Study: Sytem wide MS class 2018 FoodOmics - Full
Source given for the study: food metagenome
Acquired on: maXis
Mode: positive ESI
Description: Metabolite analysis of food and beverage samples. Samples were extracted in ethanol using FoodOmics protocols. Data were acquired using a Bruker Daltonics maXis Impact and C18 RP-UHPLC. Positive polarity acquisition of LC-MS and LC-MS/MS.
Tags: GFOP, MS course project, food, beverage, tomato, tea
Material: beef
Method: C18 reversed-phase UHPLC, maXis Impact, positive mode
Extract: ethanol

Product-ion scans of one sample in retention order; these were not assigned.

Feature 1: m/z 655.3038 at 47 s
#1 655.305 [100%]
#2 638.279 [10%]
#3 559.253 [6%]
#4 558.251 [21%]
#5 541.262 [7%]
#6 541.224 [6%]
#7 409.208 [8%]
#8 381.210 [8%]
#9 369.173 [4%]
#10 312.155 [5%]
#11 310.141 [19%]
#12 284.160 [5%]
#13 247.107 [6%]
#14 238.157 [5%]
#15 214.091 [4%]
#16 213.087 [22%]
#17 190.085 [4%]
#18 185.091 [6%]

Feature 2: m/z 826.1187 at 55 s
#1 624.037 [3%]
#2 623.032 [14%]
#3 622.029 [100%]
#4 540.008 [1%]
#5 206.102 [1%]
#6 205.097 [11%]
#7 189.074 [4%]
#8 188.071 [28%]
#9 146.060 [2%]

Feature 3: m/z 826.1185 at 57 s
#1 624.033 [2%]
#2 623.032 [15%]
#3 622.029 [100%]
#4 540.009 [2%]
#5 206.099 [3%]
#6 205.097 [10%]
#7 189.073 [4%]
#8 188.071 [27%]

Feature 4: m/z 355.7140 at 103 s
#1 325.188 [23%]
#2 315.204 [50%]
#3 306.148 [16%]
#4 236.139 [9%]
#5 226.154 [59%]
#6 218.149 [49%]
#7 211.144 [21%]
#8 195.074 [19%]
#9 184.107 [11%]
#10 183.148 [63%]
#11 183.114 [17%]
#12 169.098 [9%]
#13 141.101 [19%]
#14 129.102 [100%]
#15 111.093 [11%]
#16 86.095 [10%]
#17 84.080 [28%]
#18 70.066 [29%]

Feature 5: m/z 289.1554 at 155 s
#1 289.154 [41%]
#2 170.104 [7%]
#3 169.098 [100%]
#4 121.064 [70%]
#5 103.055 [8%]

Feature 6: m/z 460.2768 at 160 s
#1 328.223 [6%]
#2 246.145 [20%]
#3 235.121 [12%]
#4 229.120 [13%]
#5 216.141 [6%]
#6 215.137 [27%]
#7 188.147 [17%]
#8 187.144 [100%]
#9 185.092 [5%]
#10 143.123 [5%]
#11 142.125 [9%]
#12 133.061 [32%]
#13 110.073 [7%]
#14 86.096 [21%]

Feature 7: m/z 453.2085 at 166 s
#1 359.120 [6%]
#2 344.208 [5%]
#3 343.208 [29%]
#4 288.082 [8%]
#5 272.170 [12%]
#6 256.149 [4%]
#7 255.145 [33%]
#8 205.097 [15%]
#9 178.106 [9%]
#10 177.103 [59%]
#11 175.119 [20%]
#12 173.056 [6%]
#13 158.090 [8%]
#14 145.059 [5%]
#15 140.082 [7%]
#16 121.084 [11%]
#17 120.080 [100%]
#18 115.088 [4%]

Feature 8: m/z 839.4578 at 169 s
#1 839.459 [100%]
#2 822.454 [4%]
#3 821.449 [9%]
#4 640.378 [5%]
#5 639.380 [20%]
#6 550.335 [5%]
#7 525.261 [8%]
#8 429.246 [11%]
#9 325.186 [18%]
#10 315.201 [33%]
#11 298.137 [8%]
#12 226.157 [5%]
#13 218.152 [4%]
#14 211.142 [4%]
#15 183.148 [5%]

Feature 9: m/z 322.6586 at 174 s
#1 246.154 [70%]
#2 213.086 [18%]
#3 185.092 [10%]
#4 175.118 [29%]
#5 171.062 [14%]
#6 170.059 [100%]
#7 160.092 [21%]
#8 159.090 [95%]
#9 158.092 [23%]
#10 142.063 [32%]
#11 132.079 [61%]
#12 130.085 [9%]
#13 130.064 [28%]
#14 129.101 [12%]
#15 117.056 [9%]
#16 116.070 [16%]
#17 115.053 [11%]
#18 70.065 [18%]

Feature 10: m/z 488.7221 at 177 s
#1 458.230 [13%]
#2 408.221 [5%]
#3 343.205 [24%]
#4 337.184 [8%]
#5 288.081 [7%]
#6 276.132 [9%]
#7 272.168 [11%]
#8 255.142 [30%]
#9 240.132 [8%]
#10 191.115 [5%]
#11 177.101 [13%]
#12 175.117 [8%]
#13 169.095 [20%]
#14 141.100 [20%]
#15 129.100 [6%]
#16 121.083 [10%]
#17 120.079 [100%]
#18 70.066 [5%]

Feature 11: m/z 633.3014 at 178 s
#1 528.259 [6%]
#2 500.266 [7%]
#3 457.221 [15%]
#4 429.230 [13%]
#5 415.178 [23%]
#6 411.221 [7%]
#7 345.144 [27%]
#8 344.142 [100%]
#9 310.175 [20%]
#10 300.151 [10%]
#11 272.156 [6%]
#12 231.060 [8%]
#13 229.117 [25%]
#14 213.122 [9%]
#15 201.121 [21%]
#16 169.132 [6%]
#17 157.132 [6%]
#18 86.095 [18%]

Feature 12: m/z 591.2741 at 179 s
#1 591.273 [100%]
#2 479.195 [22%]
#3 478.193 [98%]
#4 373.150 [26%]
#5 355.194 [25%]
#6 345.154 [16%]
#7 337.180 [12%]
#8 297.154 [15%]
#9 268.161 [12%]
#10 243.127 [19%]
#11 242.110 [79%]
#12 237.087 [18%]
#13 224.100 [23%]
#14 214.116 [14%]
#15 211.142 [20%]
#16 191.082 [17%]
#17 183.147 [27%]
#18 155.080 [34%]

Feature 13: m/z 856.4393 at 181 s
#1 856.440 [100%]
#2 743.423 [6%]
#3 742.411 [14%]
#4 741.411 [28%]
#5 326.167 [6%]
#6 242.144 [4%]
#7 175.115 [12%]

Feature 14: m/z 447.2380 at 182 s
#1 342.197 [2%]
#2 334.154 [2%]
#3 316.144 [5%]
#4 230.116 [4%]
#5 229.114 [44%]
#6 219.130 [15%]
#7 202.123 [9%]
#8 201.120 [100%]
#9 197.125 [2%]
#10 184.093 [3%]
#11 183.109 [11%]
#12 157.132 [2%]
#13 156.099 [7%]
#14 141.100 [4%]
#15 129.100 [2%]
#16 106.047 [2%]
#17 87.099 [4%]
#18 86.096 [49%]

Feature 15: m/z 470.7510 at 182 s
#1 429.240 [11%]
#2 325.183 [19%]
#3 315.198 [38%]
#4 306.139 [9%]
#5 231.093 [45%]
#6 226.151 [35%]
#7 218.146 [24%]
#8 211.140 [19%]
#9 204.103 [10%]
#10 203.100 [100%]
#11 185.088 [12%]
#12 183.146 [26%]
#13 173.089 [9%]
#14 169.094 [14%]
#15 168.063 [10%]
#16 140.068 [25%]
#17 129.100 [37%]
#18 102.053 [9%]

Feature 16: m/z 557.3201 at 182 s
#1 557.321 [46%]
#2 456.274 [21%]
#3 411.253 [28%]
#4 310.208 [15%]
#5 299.175 [16%]
#6 298.171 [100%]
#7 280.160 [13%]
#8 260.156 [58%]
#9 200.108 [9%]
#10 199.105 [85%]
#11 197.126 [35%]
#12 171.110 [62%]
#13 169.131 [39%]
#14 155.079 [11%]
#15 147.074 [52%]
#16 130.047 [9%]
#17 72.080 [9%]
#18 70.064 [9%]

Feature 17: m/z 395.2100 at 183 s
#1 229.116 [10%]
#2 203.065 [10%]
#3 201.120 [19%]
#4 197.124 [7%]
#5 185.052 [34%]
#6 169.132 [7%]
#7 167.042 [7%]
#8 157.077 [11%]
#9 156.074 [100%]
#10 143.042 [12%]
#11 140.032 [7%]
#12 136.075 [8%]
#13 129.100 [13%]
#14 111.073 [7%]
#15 110.070 [74%]
#16 88.038 [6%]
#17 86.095 [18%]
#18 70.065 [7%]

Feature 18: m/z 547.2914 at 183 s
#1 505.269 [17%]
#2 448.241 [12%]
#3 434.233 [12%]
#4 408.217 [30%]
#5 387.182 [9%]
#6 380.223 [10%]
#7 364.199 [15%]
#8 338.186 [14%]
#9 337.182 [59%]
#10 323.201 [14%]
#11 266.146 [28%]
#12 240.130 [24%]
#13 226.151 [16%]
#14 222.120 [11%]
#15 169.094 [100%]
#16 141.100 [72%]
#17 129.100 [17%]
#18 70.064 [17%]

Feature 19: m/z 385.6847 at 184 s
#1 336.225 [30%]
#2 277.149 [15%]
#3 219.078 [30%]
#4 217.076 [19%]
#5 207.110 [63%]
#6 189.155 [33%]
#7 189.084 [34%]
#8 171.074 [91%]
#9 146.060 [15%]
#10 145.057 [13%]
#11 130.084 [42%]
#12 129.100 [31%]
#13 129.064 [28%]
#14 120.078 [100%]
#15 104.051 [26%]
#16 86.094 [19%]
#17 84.079 [23%]
#18 74.060 [11%]

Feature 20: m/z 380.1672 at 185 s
#1 361.174 [22%]
#2 274.113 [42%]
#3 246.151 [100%]
#4 229.124 [15%]
#5 213.083 [17%]
#6 187.084 [17%]
#7 185.086 [16%]
#8 175.116 [47%]
#9 170.057 [16%]
#10 169.073 [39%]
#11 159.088 [66%]
#12 158.083 [54%]
#13 143.042 [58%]
#14 132.078 [51%]
#15 130.063 [27%]
#16 129.100 [27%]
#17 116.069 [14%]
#18 70.064 [22%]

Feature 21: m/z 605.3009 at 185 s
#1 605.299 [32%]
#2 500.260 [29%]
#3 472.268 [34%]
#4 387.179 [65%]
#5 377.196 [19%]
#6 369.170 [54%]
#7 359.186 [28%]
#8 341.176 [22%]
#9 274.099 [46%]
#10 272.155 [45%]
#11 256.087 [56%]
#12 229.114 [100%]
#13 219.128 [25%]
#14 201.118 [41%]
#15 171.108 [25%]
#16 159.073 [25%]
#17 143.114 [23%]
#18 86.095 [51%]

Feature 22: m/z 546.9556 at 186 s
#1 457.221 [5%]
#2 429.226 [9%]
#3 411.217 [5%]
#4 345.141 [16%]
#5 344.138 [100%]
#6 337.182 [5%]
#7 240.130 [4%]
#8 231.057 [14%]
#9 230.117 [6%]
#10 229.114 [38%]
#11 203.135 [10%]
#12 203.061 [5%]
#13 202.121 [6%]
#14 201.119 [48%]
#15 183.109 [5%]
#16 169.093 [14%]
#17 141.100 [10%]
#18 86.095 [22%]

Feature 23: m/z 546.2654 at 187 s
#1 457.218 [4%]
#2 429.226 [10%]
#3 411.212 [4%]
#4 345.141 [18%]
#5 344.138 [100%]
#6 326.127 [4%]
#7 316.142 [4%]
#8 272.154 [6%]
#9 231.056 [14%]
#10 230.116 [4%]
#11 229.113 [41%]
#12 203.135 [11%]
#13 203.060 [6%]
#14 202.121 [8%]
#15 201.119 [67%]
#16 183.109 [7%]
#17 141.099 [4%]
#18 86.095 [42%]

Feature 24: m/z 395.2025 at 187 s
#1 361.174 [14%]
#2 284.154 [10%]
#3 273.113 [13%]
#4 226.114 [11%]
#5 203.098 [15%]
#6 197.124 [10%]
#7 175.115 [28%]
#8 171.110 [18%]
#9 171.072 [15%]
#10 169.130 [32%]
#11 158.089 [14%]
#12 155.078 [20%]
#13 143.115 [19%]
#14 136.073 [50%]
#15 129.100 [40%]
#16 120.078 [100%]
#17 116.068 [49%]
#18 70.065 [20%]

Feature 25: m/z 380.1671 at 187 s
#1 361.174 [24%]
#2 274.112 [53%]
#3 246.151 [100%]
#4 213.082 [27%]
#5 187.083 [41%]
#6 175.113 [60%]
#7 170.055 [25%]
#8 169.072 [56%]
#9 159.087 [75%]
#10 158.081 [67%]
#11 156.074 [51%]
#12 143.042 [62%]
#13 132.078 [67%]
#14 130.062 [27%]
#15 129.099 [61%]
#16 116.068 [28%]
#17 110.069 [42%]
#18 70.064 [29%]

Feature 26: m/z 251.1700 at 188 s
#1 137.106 [23%]
#2 122.065 [5%]
#3 121.062 [100%]
#4 87.101 [5%]
#5 86.094 [29%]
#6 84.080 [4%]
#7 69.068 [7%]

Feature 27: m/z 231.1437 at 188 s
#1 231.143 [21%]
#2 122.065 [7%]
#3 121.062 [100%]
#4 112.093 [2%]
#5 111.089 [51%]
#6 105.042 [3%]
#7 104.055 [2%]
#8 103.052 [23%]
#9 95.047 [1%]
#10 93.068 [12%]
#11 91.052 [12%]
#12 77.037 [1%]

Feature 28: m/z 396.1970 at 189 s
#1 361.172 [21%]
#2 344.149 [20%]
#3 314.666 [15%]
#4 273.114 [23%]
#5 175.114 [43%]
#6 169.093 [20%]
#7 158.088 [17%]
#8 156.078 [13%]
#9 155.078 [33%]
#10 143.114 [30%]
#11 141.100 [26%]
#12 137.074 [14%]
#13 136.073 [100%]
#14 129.100 [36%]
#15 120.078 [33%]
#16 116.067 [32%]
#17 86.094 [19%]
#18 70.064 [35%]

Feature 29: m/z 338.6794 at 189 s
#1 325.182 [3%]
#2 265.145 [4%]
#3 254.159 [4%]
#4 244.123 [15%]
#5 227.107 [5%]
#6 226.111 [12%]
#7 213.081 [6%]
#8 209.086 [9%]
#9 198.121 [5%]
#10 185.086 [6%]
#11 130.102 [4%]
#12 129.099 [41%]
#13 121.082 [5%]
#14 120.078 [100%]
#15 103.052 [12%]
#16 86.094 [12%]
#17 84.079 [13%]
#18 70.064 [9%]

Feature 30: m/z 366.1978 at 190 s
#1 315.196 [16%]
#2 271.168 [16%]
#3 227.096 [24%]
#4 226.148 [13%]
#5 216.092 [30%]
#6 201.119 [100%]
#7 200.134 [21%]
#8 199.103 [22%]
#9 183.108 [20%]
#10 175.115 [37%]
#11 169.129 [17%]
#12 158.089 [15%]
#13 156.097 [55%]
#14 141.099 [25%]
#15 129.099 [51%]
#16 86.094 [28%]
#17 84.079 [21%]
#18 70.063 [25%]

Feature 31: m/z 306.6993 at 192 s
#1 285.184 [16%]
#2 267.175 [15%]
#3 257.189 [4%]
#4 256.158 [7%]
#5 237.153 [8%]
#6 210.154 [6%]
#7 186.119 [47%]
#8 185.161 [4%]
#9 169.093 [7%]
#10 141.098 [4%]
#11 139.083 [4%]
#12 130.102 [6%]
#13 129.099 [100%]
#14 116.068 [26%]
#15 86.094 [5%]
#16 84.079 [16%]
#17 72.080 [9%]
#18 70.064 [5%]

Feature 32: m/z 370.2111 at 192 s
#1 326.161 [14%]
#2 316.195 [9%]
#3 315.194 [25%]
#4 244.160 [11%]
#5 227.097 [62%]
#6 226.149 [32%]
#7 218.144 [24%]
#8 201.118 [17%]
#9 200.105 [7%]
#10 199.102 [57%]
#11 197.123 [8%]
#12 169.128 [12%]
#13 147.108 [9%]
#14 129.099 [100%]
#15 120.076 [18%]
#16 84.078 [26%]
#17 72.079 [9%]
#18 70.064 [26%]

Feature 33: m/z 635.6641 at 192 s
#1 630.328 [17%]
#2 532.279 [12%]
#3 506.266 [20%]
#4 505.263 [54%]
#5 448.737 [10%]
#6 448.236 [21%]
#7 434.226 [12%]
#8 364.192 [15%]
#9 338.180 [14%]
#10 337.178 [84%]
#11 323.199 [15%]
#12 309.185 [13%]
#13 266.142 [33%]
#14 240.128 [16%]
#15 169.092 [100%]
#16 141.098 [59%]
#17 129.098 [9%]
#18 70.064 [13%]

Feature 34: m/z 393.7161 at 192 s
#1 387.263 [35%]
#2 288.196 [30%]
#3 272.118 [20%]
#4 271.169 [22%]
#5 187.140 [17%]
#6 183.108 [100%]
#7 182.124 [49%]
#8 175.114 [65%]
#9 169.129 [25%]
#10 169.093 [20%]
#11 138.087 [33%]
#12 129.099 [45%]
#13 120.078 [22%]
#14 116.065 [18%]
#15 86.095 [23%]
#16 84.079 [17%]
#17 84.041 [16%]
#18 72.079 [25%]

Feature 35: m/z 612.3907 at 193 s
#1 612.387 [19%]
#2 609.309 [11%]
#3 498.335 [16%]
#4 497.331 [84%]
#5 469.336 [11%]
#6 398.265 [13%]
#7 385.254 [18%]
#8 384.251 [100%]
#9 366.242 [29%]
#10 356.257 [12%]
#11 316.107 [13%]
#12 286.186 [10%]
#13 285.185 [32%]
#14 284.156 [11%]
#15 187.100 [10%]
#16 186.119 [30%]
#17 129.099 [55%]
#18 86.095 [10%]

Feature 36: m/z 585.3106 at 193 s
#1 585.311 [14%]
#2 439.245 [22%]
#3 327.167 [18%]
#4 326.164 [99%]
#5 308.153 [12%]
#6 298.170 [12%]
#7 261.158 [7%]
#8 260.154 [44%]
#9 214.085 [11%]
#10 213.082 [100%]
#11 211.139 [10%]
#12 196.056 [20%]
#13 185.088 [59%]
#14 183.145 [11%]
#15 171.072 [8%]
#16 147.073 [49%]
#17 130.047 [12%]
#18 86.095 [36%]

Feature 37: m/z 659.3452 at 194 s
#1 630.330 [22%]
#2 576.300 [42%]
#3 532.281 [16%]
#4 505.265 [34%]
#5 448.740 [16%]
#6 448.237 [31%]
#7 434.231 [14%]
#8 408.215 [28%]
#9 364.196 [24%]
#10 338.182 [17%]
#11 337.179 [90%]
#12 323.201 [14%]
#13 309.185 [14%]
#14 266.144 [30%]
#15 240.129 [30%]
#16 169.093 [100%]
#17 141.099 [64%]
#18 70.064 [15%]

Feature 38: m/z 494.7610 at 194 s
#1 408.214 [24%]
#2 338.183 [11%]
#3 337.179 [47%]
#4 325.180 [13%]
#5 309.185 [14%]
#6 266.141 [24%]
#7 244.160 [13%]
#8 240.129 [24%]
#9 226.149 [15%]
#10 222.118 [13%]
#11 183.144 [11%]
#12 170.095 [11%]
#13 169.093 [100%]
#14 147.108 [11%]
#15 141.099 [74%]
#16 129.100 [36%]
#17 86.094 [13%]
#18 70.064 [23%]

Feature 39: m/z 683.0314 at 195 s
#1 673.359 [25%]
#2 630.338 [13%]
#3 532.287 [13%]
#4 506.273 [14%]
#5 505.270 [42%]
#6 448.243 [26%]
#7 408.219 [15%]
#8 364.198 [16%]
#9 338.186 [18%]
#10 337.183 [93%]
#11 323.203 [14%]
#12 311.168 [13%]
#13 309.188 [15%]
#14 266.147 [35%]
#15 240.131 [44%]
#16 169.095 [100%]
#17 141.100 [61%]
#18 70.065 [14%]

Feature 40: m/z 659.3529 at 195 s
#1 630.342 [19%]
#2 576.307 [31%]
#3 505.270 [30%]
#4 448.744 [16%]
#5 448.244 [27%]
#6 434.236 [14%]
#7 408.221 [25%]
#8 364.200 [23%]
#9 338.186 [13%]
#10 337.184 [84%]
#11 323.203 [16%]
#12 309.187 [14%]
#13 266.147 [27%]
#14 244.090 [14%]
#15 240.133 [25%]
#16 169.095 [100%]
#17 141.100 [70%]
#18 70.066 [12%]

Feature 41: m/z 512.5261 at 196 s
#1 337.183 [26%]
#2 310.171 [15%]
#3 300.188 [52%]
#4 273.116 [15%]
#5 266.146 [13%]
#6 240.132 [13%]
#7 215.099 [20%]
#8 213.083 [12%]
#9 211.141 [29%]
#10 203.137 [11%]
#11 188.109 [10%]
#12 187.106 [100%]
#13 183.147 [63%]
#14 169.095 [43%]
#15 147.112 [12%]
#16 142.085 [17%]
#17 141.101 [25%]
#18 70.065 [14%]

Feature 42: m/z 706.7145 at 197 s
#1 673.362 [22%]
#2 532.286 [15%]
#3 505.274 [40%]
#4 448.245 [23%]
#5 408.223 [15%]
#6 382.207 [14%]
#7 364.200 [20%]
#8 338.187 [16%]
#9 337.185 [83%]
#10 311.169 [16%]
#11 309.190 [16%]
#12 266.149 [33%]
#13 240.133 [30%]
#14 214.118 [13%]
#15 169.096 [100%]
#16 143.080 [31%]
#17 141.101 [63%]
#18 70.065 [13%]

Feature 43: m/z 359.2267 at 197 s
#1 226.155 [1%]
#2 213.122 [2%]
#3 199.181 [2%]
#4 199.108 [2%]
#5 190.126 [2%]
#6 189.122 [17%]
#7 171.112 [11%]
#8 144.119 [7%]
#9 143.117 [100%]
#10 136.074 [1%]
#11 129.101 [5%]
#12 120.081 [3%]
#13 110.071 [2%]
#14 87.099 [3%]
#15 86.096 [56%]
#16 75.055 [2%]
#17 72.081 [1%]
#18 70.066 [1%]

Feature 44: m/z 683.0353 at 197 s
#1 681.388 [24%]
#2 673.360 [21%]
#3 506.281 [14%]
#4 505.274 [56%]
#5 448.241 [27%]
#6 408.221 [23%]
#7 362.168 [34%]
#8 338.187 [15%]
#9 337.185 [81%]
#10 315.169 [13%]
#11 309.189 [17%]
#12 266.148 [40%]
#13 240.132 [37%]
#14 235.117 [54%]
#15 169.096 [100%]
#16 141.102 [70%]
#17 120.079 [13%]
#18 70.066 [15%]

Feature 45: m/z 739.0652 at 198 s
#1 728.396 [19%]
#2 727.396 [48%]
#3 673.364 [28%]
#4 537.299 [18%]
#5 532.793 [14%]
#6 532.290 [18%]
#7 505.274 [36%]
#8 448.244 [20%]
#9 408.221 [21%]
#10 364.202 [15%]
#11 338.190 [19%]
#12 337.184 [100%]
#13 309.191 [16%]
#14 283.174 [15%]
#15 266.148 [42%]
#16 240.132 [41%]
#17 169.096 [99%]
#18 141.101 [53%]

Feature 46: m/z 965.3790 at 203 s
#1 965.378 [37%]
#2 948.356 [5%]
#3 574.213 [4%]
#4 573.212 [15%]
#5 555.201 [4%]
#6 509.204 [5%]
#7 508.201 [16%]
#8 460.130 [4%]
#9 458.185 [4%]
#10 430.191 [6%]
#11 395.179 [4%]
#12 394.178 [23%]
#13 393.175 [100%]
#14 376.149 [9%]
#15 345.102 [11%]
#16 296.122 [10%]
#17 213.086 [4%]
#18 212.102 [16%]

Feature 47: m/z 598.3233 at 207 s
#1 577.316 [10%]
#2 576.309 [28%]
#3 505.273 [24%]
#4 477.281 [9%]
#5 434.236 [11%]
#6 408.224 [25%]
#7 380.227 [11%]
#8 338.190 [12%]
#9 337.186 [74%]
#10 309.190 [10%]
#11 284.157 [32%]
#12 266.149 [27%]
#13 240.133 [23%]
#14 187.107 [19%]
#15 169.096 [100%]
#16 141.101 [47%]
#17 116.070 [48%]
#18 70.065 [16%]

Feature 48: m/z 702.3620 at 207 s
#1 702.364 [9%]
#2 700.354 [6%]
#3 699.413 [6%]
#4 556.291 [12%]
#5 528.300 [9%]
#6 444.215 [12%]
#7 443.211 [37%]
#8 416.219 [6%]
#9 415.217 [31%]
#10 397.203 [5%]
#11 345.148 [16%]
#12 344.143 [100%]
#13 330.128 [10%]
#14 260.158 [26%]
#15 187.108 [12%]
#16 147.074 [22%]
#17 129.102 [7%]
#18 86.097 [15%]

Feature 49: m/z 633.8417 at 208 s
#1 506.273 [10%]
#2 505.272 [46%]
#3 479.258 [10%]
#4 408.224 [22%]
#5 338.188 [19%]
#6 337.186 [94%]
#7 311.173 [14%]
#8 309.191 [15%]
#9 301.669 [15%]
#10 284.159 [43%]
#11 266.149 [32%]
#12 240.132 [36%]
#13 187.106 [20%]
#14 170.099 [11%]
#15 169.097 [100%]
#16 141.101 [48%]
#17 116.070 [27%]
#18 70.065 [20%]

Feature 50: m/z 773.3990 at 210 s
#1 773.392 [4%]
#2 545.291 [4%]
#3 433.210 [22%]
#4 432.206 [100%]
#5 414.196 [7%]
#6 396.185 [5%]
#7 357.177 [6%]
#8 342.200 [7%]
#9 339.164 [6%]
#10 264.117 [7%]
#11 256.127 [18%]
#12 246.106 [4%]
#13 238.116 [4%]
#14 229.117 [16%]
#15 201.122 [11%]
#16 189.086 [5%]
#17 169.096 [19%]
#18 141.102 [9%]

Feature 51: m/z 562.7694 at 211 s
#1 531.282 [37%]
#2 316.130 [73%]
#3 314.673 [31%]
#4 273.118 [21%]
#5 267.112 [30%]
#6 203.101 [70%]
#7 197.128 [21%]
#8 185.091 [78%]
#9 175.111 [100%]
#10 169.132 [20%]
#11 157.096 [36%]
#12 155.079 [33%]
#13 141.063 [23%]
#14 136.074 [56%]
#15 130.085 [56%]
#16 129.101 [31%]
#17 104.052 [51%]
#18 86.095 [26%]

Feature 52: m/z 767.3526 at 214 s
#1 767.353 [23%]
#2 635.301 [11%]
#3 581.255 [12%]
#4 549.270 [11%]
#5 548.268 [31%]
#6 530.255 [13%]
#7 520.273 [20%]
#8 450.204 [25%]
#9 449.201 [100%]
#10 431.190 [21%]
#11 362.168 [21%]
#12 334.174 [19%]
#13 302.133 [12%]
#14 263.101 [44%]
#15 220.092 [32%]
#16 187.107 [84%]
#17 159.113 [49%]
#18 120.079 [25%]

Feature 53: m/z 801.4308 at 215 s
#1 655.298 [69%]
#2 600.338 [47%]
#3 599.337 [94%]
#4 558.246 [27%]
#5 556.275 [37%]
#6 529.297 [29%]
#7 528.296 [72%]
#8 486.253 [48%]
#9 415.218 [100%]
#10 397.206 [80%]
#11 344.178 [33%]
#12 326.170 [32%]
#13 286.176 [28%]
#14 245.126 [36%]
#15 243.132 [36%]
#16 217.134 [49%]
#17 215.139 [27%]
#18 203.102 [64%]

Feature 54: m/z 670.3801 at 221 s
#1 661.878 [13%]
#2 661.378 [15%]
#3 649.369 [21%]
#4 648.367 [62%]
#5 521.286 [16%]
#6 520.275 [28%]
#7 423.220 [20%]
#8 421.739 [18%]
#9 408.176 [13%]
#10 373.214 [36%]
#11 300.190 [100%]
#12 226.152 [23%]
#13 211.142 [45%]
#14 195.113 [13%]
#15 184.153 [13%]
#16 183.149 [89%]
#17 129.100 [17%]
#18 70.066 [15%]

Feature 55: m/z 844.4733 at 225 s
#1 844.472 [16%]
#2 755.422 [18%]
#3 699.327 [17%]
#4 656.357 [19%]
#5 643.341 [20%]
#6 642.344 [46%]
#7 556.277 [16%]
#8 544.280 [24%]
#9 543.275 [100%]
#10 526.258 [14%]
#11 515.280 [19%]
#12 444.206 [65%]
#13 426.196 [19%]
#14 345.141 [20%]
#15 333.177 [17%]
#16 245.130 [18%]
#17 230.112 [27%]
#18 217.135 [15%]

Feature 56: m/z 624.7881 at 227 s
#1 623.030 [17%]
#2 622.026 [100%]
#3 558.014 [4%]
#4 541.004 [2%]
#5 540.002 [10%]
#6 477.988 [4%]
#7 475.992 [3%]
#8 455.986 [1%]
#9 415.971 [1%]
#10 413.974 [2%]
#11 393.969 [2%]
#12 331.952 [1%]
#13 136.075 [1%]

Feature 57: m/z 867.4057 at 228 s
#1 867.405 [100%]
#2 697.302 [35%]
#3 655.300 [15%]
#4 605.333 [21%]
#5 584.219 [23%]
#6 527.191 [17%]
#7 504.280 [32%]
#8 477.285 [14%]
#9 476.283 [40%]
#10 391.195 [16%]
#11 364.132 [31%]
#12 341.218 [37%]
#13 322.137 [17%]
#14 284.198 [16%]
#15 245.074 [16%]
#16 231.097 [29%]
#17 171.112 [18%]
#18 136.074 [22%]

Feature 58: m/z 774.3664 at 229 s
#1 589.269 [6%]
#2 588.267 [19%]
#3 560.271 [12%]
#4 476.188 [9%]
#5 475.184 [38%]
#6 457.229 [4%]
#7 448.191 [3%]
#8 447.189 [14%]
#9 400.191 [4%]
#10 399.186 [18%]
#11 362.101 [14%]
#12 345.148 [16%]
#13 344.144 [100%]
#14 247.074 [5%]
#15 229.118 [7%]
#16 188.110 [4%]
#17 187.107 [33%]
#18 86.096 [5%]

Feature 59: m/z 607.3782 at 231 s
#1 607.379 [28%]
#2 493.321 [4%]
#3 492.315 [14%]
#4 464.320 [5%]
#5 394.249 [4%]
#6 393.248 [16%]
#7 313.193 [8%]
#8 312.190 [35%]
#9 296.195 [15%]
#10 294.178 [7%]
#11 278.185 [5%]
#12 215.137 [5%]
#13 198.131 [9%]
#14 197.128 [100%]
#15 170.136 [6%]
#16 169.133 [49%]
#17 129.101 [4%]
#18 116.071 [11%]

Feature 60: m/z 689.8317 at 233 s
#1 637.295 [9%]
#2 582.291 [8%]
#3 581.782 [25%]
#4 581.281 [73%]
#5 580.781 [100%]
#6 533.255 [7%]
#7 532.758 [7%]
#8 532.256 [16%]
#9 409.210 [6%]
#10 310.175 [30%]
#11 300.157 [5%]
#12 219.114 [6%]
#13 213.087 [14%]
#14 191.117 [14%]
#15 147.112 [15%]
#16 136.075 [11%]
#17 129.102 [14%]
#18 120.079 [12%]

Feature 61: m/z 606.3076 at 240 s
#1 606.306 [12%]
#2 376.186 [7%]
#3 328.150 [22%]
#4 310.138 [9%]
#5 263.101 [14%]
#6 235.107 [8%]
#7 231.097 [27%]
#8 229.117 [41%]
#9 227.103 [21%]
#10 215.140 [7%]
#11 213.086 [11%]
#12 202.126 [11%]
#13 201.123 [100%]
#14 199.107 [16%]
#15 187.143 [16%]
#16 121.083 [8%]
#17 120.080 [52%]
#18 116.070 [18%]

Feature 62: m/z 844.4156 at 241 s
#1 844.406 [20%]
#2 827.395 [8%]
#3 646.344 [17%]
#4 645.338 [58%]
#5 644.335 [100%]
#6 565.297 [8%]
#7 548.296 [7%]
#8 547.287 [9%]
#9 490.264 [14%]
#10 480.268 [9%]
#11 479.260 [14%]
#12 434.235 [8%]
#13 365.217 [18%]
#14 337.223 [34%]
#15 280.124 [15%]
#16 211.143 [10%]
#17 183.150 [9%]
#18 155.083 [12%]

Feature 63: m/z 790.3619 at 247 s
#1 678.853 [27%]
#2 678.351 [36%]
#3 675.299 [29%]
#4 657.288 [22%]
#5 563.218 [20%]
#6 562.215 [74%]
#7 544.210 [22%]
#8 534.220 [20%]
#9 486.221 [49%]
#10 431.176 [100%]
#11 431.122 [20%]
#12 413.162 [18%]
#13 369.174 [17%]
#14 362.101 [17%]
#15 298.139 [23%]
#16 201.125 [39%]
#17 173.127 [45%]
#18 169.095 [19%]

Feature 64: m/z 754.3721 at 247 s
#1 709.355 [6%]
#2 683.842 [11%]
#3 683.331 [7%]
#4 611.306 [6%]
#5 610.804 [28%]
#6 610.302 [78%]
#7 609.802 [100%]
#8 561.776 [7%]
#9 561.275 [12%]
#10 311.180 [7%]
#11 310.177 [13%]
#12 310.140 [6%]
#13 290.149 [6%]
#14 245.125 [5%]
#15 213.087 [10%]
#16 147.114 [8%]
#17 136.074 [9%]
#18 120.079 [31%]

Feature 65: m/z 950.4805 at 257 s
#1 950.479 [100%]
#2 805.415 [20%]
#3 804.415 [40%]
#4 692.331 [41%]
#5 691.326 [82%]
#6 674.320 [21%]
#7 673.315 [51%]
#8 663.334 [35%]
#9 593.264 [28%]
#10 592.258 [65%]
#11 544.261 [27%]
#12 477.232 [20%]
#13 445.192 [27%]
#14 443.215 [24%]
#15 344.197 [21%]
#16 344.144 [29%]
#17 330.128 [31%]
#18 260.160 [32%]

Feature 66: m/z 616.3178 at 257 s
#1 540.005 [26%]
#2 531.285 [17%]
#3 477.984 [19%]
#4 418.212 [13%]
#5 397.227 [16%]
#6 371.720 [14%]
#7 371.215 [27%]
#8 284.137 [19%]
#9 256.144 [20%]
#10 229.118 [30%]
#11 211.144 [29%]
#12 202.127 [23%]
#13 201.124 [100%]
#14 183.149 [29%]
#15 175.120 [12%]
#16 159.094 [23%]
#17 120.080 [58%]
#18 86.096 [13%]

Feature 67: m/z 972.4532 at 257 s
#1 787.324 [9%]
#2 786.335 [27%]
#3 674.250 [14%]
#4 673.247 [40%]
#5 582.357 [9%]
#6 565.323 [9%]
#7 543.209 [34%]
#8 542.207 [100%]
#9 366.138 [39%]
#10 344.150 [9%]
#11 205.094 [16%]
#12 204.087 [54%]
#13 187.106 [16%]
#14 186.075 [24%]
#15 168.065 [43%]
#16 139.058 [8%]
#17 138.055 [73%]
#18 126.055 [16%]

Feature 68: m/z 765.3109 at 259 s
#1 600.231 [11%]
#2 583.222 [10%]
#3 582.225 [32%]
#4 554.227 [8%]
#5 488.148 [18%]
#6 487.148 [62%]
#7 470.142 [18%]
#8 469.138 [100%]
#9 459.153 [16%]
#10 443.131 [8%]
#11 442.127 [9%]
#12 387.102 [10%]
#13 386.101 [55%]
#14 310.140 [15%]
#15 257.057 [36%]
#16 229.064 [42%]
#17 215.136 [12%]
#18 187.142 [20%]

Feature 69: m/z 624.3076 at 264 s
#1 622.027 [100%]
#2 558.014 [3%]
#3 541.005 [2%]
#4 540.003 [10%]
#5 477.987 [4%]
#6 475.991 [2%]
#7 455.985 [2%]
#8 415.974 [1%]
#9 413.973 [1%]
#10 393.968 [2%]
#11 331.950 [1%]

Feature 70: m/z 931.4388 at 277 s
#1 931.438 [72%]
#2 800.341 [17%]
#3 687.257 [12%]
#4 591.211 [33%]
#5 590.207 [99%]
#6 563.216 [14%]
#7 562.213 [42%]
#8 490.312 [12%]
#9 489.305 [20%]
#10 444.145 [21%]
#11 443.140 [100%]
#12 343.240 [16%]
#13 342.239 [99%]
#14 328.114 [26%]
#15 245.185 [14%]
#16 213.087 [12%]
#17 211.144 [35%]
#18 183.149 [24%]

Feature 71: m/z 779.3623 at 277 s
#1 779.363 [99%]
#2 762.354 [44%]
#3 761.351 [100%]
#4 614.286 [29%]
#5 606.308 [17%]
#6 597.277 [18%]
#7 596.273 [48%]
#8 578.263 [15%]
#9 502.201 [15%]
#10 501.198 [55%]
#11 484.193 [23%]
#12 483.190 [77%]
#13 465.178 [18%]
#14 400.154 [40%]
#15 382.143 [47%]
#16 328.151 [22%]
#17 253.101 [24%]
#18 225.105 [28%]

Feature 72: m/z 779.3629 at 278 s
#1 779.361 [100%]
#2 762.355 [37%]
#3 761.352 [95%]
#4 614.286 [38%]
#5 606.313 [20%]
#6 597.279 [26%]
#7 596.275 [61%]
#8 501.202 [67%]
#9 484.196 [23%]
#10 483.190 [92%]
#11 465.180 [25%]
#12 400.155 [42%]
#13 382.142 [39%]
#14 328.150 [26%]
#15 271.113 [17%]
#16 253.101 [28%]
#17 243.115 [29%]
#18 225.104 [32%]

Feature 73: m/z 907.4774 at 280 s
#1 907.473 [34%]
#2 776.378 [42%]
#3 630.315 [23%]
#4 629.314 [78%]
#5 611.305 [23%]
#6 507.282 [20%]
#7 501.273 [20%]
#8 500.272 [73%]
#9 482.262 [16%]
#10 472.278 [27%]
#11 402.204 [20%]
#12 401.203 [100%]
#13 383.192 [55%]
#14 373.209 [31%]
#15 355.198 [16%]
#16 288.119 [68%]
#17 279.169 [17%]
#18 270.107 [29%]

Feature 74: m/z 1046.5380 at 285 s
#1 1046.529 [16%]
#2 1044.525 [80%]
#3 913.430 [11%]
#4 817.415 [16%]
#5 816.414 [36%]
#6 704.295 [37%]
#7 703.293 [100%]
#8 675.298 [16%]
#9 590.209 [16%]
#10 489.306 [23%]
#11 475.182 [22%]
#12 447.187 [18%]
#13 443.142 [12%]
#14 343.241 [14%]
#15 342.238 [93%]
#16 328.113 [33%]
#17 211.144 [23%]
#18 183.149 [14%]
